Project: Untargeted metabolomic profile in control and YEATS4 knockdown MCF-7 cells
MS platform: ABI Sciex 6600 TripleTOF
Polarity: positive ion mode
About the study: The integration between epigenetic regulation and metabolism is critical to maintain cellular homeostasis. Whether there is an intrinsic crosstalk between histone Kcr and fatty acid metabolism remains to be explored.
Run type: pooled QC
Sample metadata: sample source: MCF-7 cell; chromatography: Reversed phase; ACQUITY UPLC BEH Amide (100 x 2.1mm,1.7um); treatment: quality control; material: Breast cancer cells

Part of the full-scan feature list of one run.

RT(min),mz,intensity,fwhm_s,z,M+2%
5.88,767.435,4.8e4,4,1,8
5.88,106.053,2.5e4,4,1,-
5.90,241.164,1.9e5,4,1,1
5.92,146.123,1.8e6,4,-,-
5.92,87.046,2.2e4,4,-,-
5.97,385.144,2.1e4,5,1,6
5.99,83.063,1.8e4,5,-,-
6.00,156.082,4.9e5,5,1,1
6.00,110.075,3.5e5,5,1,-
6.00,178.065,3.3e4,5,1,-
6.03,349.132,9.6e4,3,1,4
6.03,118.090,1.8e4,3,-,-
6.04,160.139,6.1e5,3,1,-
6.04,705.273,3.2e4,2,-,-
6.04,448.161,2.8e4,3,1,-
6.05,538.219,1.2e5,6,-,-
6.05,262.114,1.7e4,6,-,-
6.06,665.775,3.6e4,4,2,-
6.06,257.334,1.9e4,6,-,-
6.07,258.121,1.4e7,5,1,1
6.07,515.234,9.2e5,3,1,3
6.07,794.333,4.8e5,4,1,6
6.07,104.110,2.6e5,4,1,-
6.07,1051.448,1.1e5,3,1,13
6.07,772.349,9.6e4,3,1,8
6.07,810.306,4.4e4,4,1,13
6.07,184.079,2.2e4,6,-,-
6.08,523.219,1.7e4,4,-,-
6.08,221.026,1.7e4,6,1,-
6.09,537.218,7.0e5,6,-,-
6.09,280.103,5.2e5,7,1,2
6.09,553.191,9.4e4,5,1,13
6.09,284.116,3.7e4,6,1,-
6.09,539.221,2.8e4,5,1,16
6.10,362.099,6.8e4,4,1,8
6.10,734.304,2.1e4,3,1,-
6.10,361.101,1.8e4,7,-,-
6.11,296.078,1.5e5,8,1,6
6.11,477.189,2.3e4,3,1,-
6.12,159.081,1.7e5,4,-,-
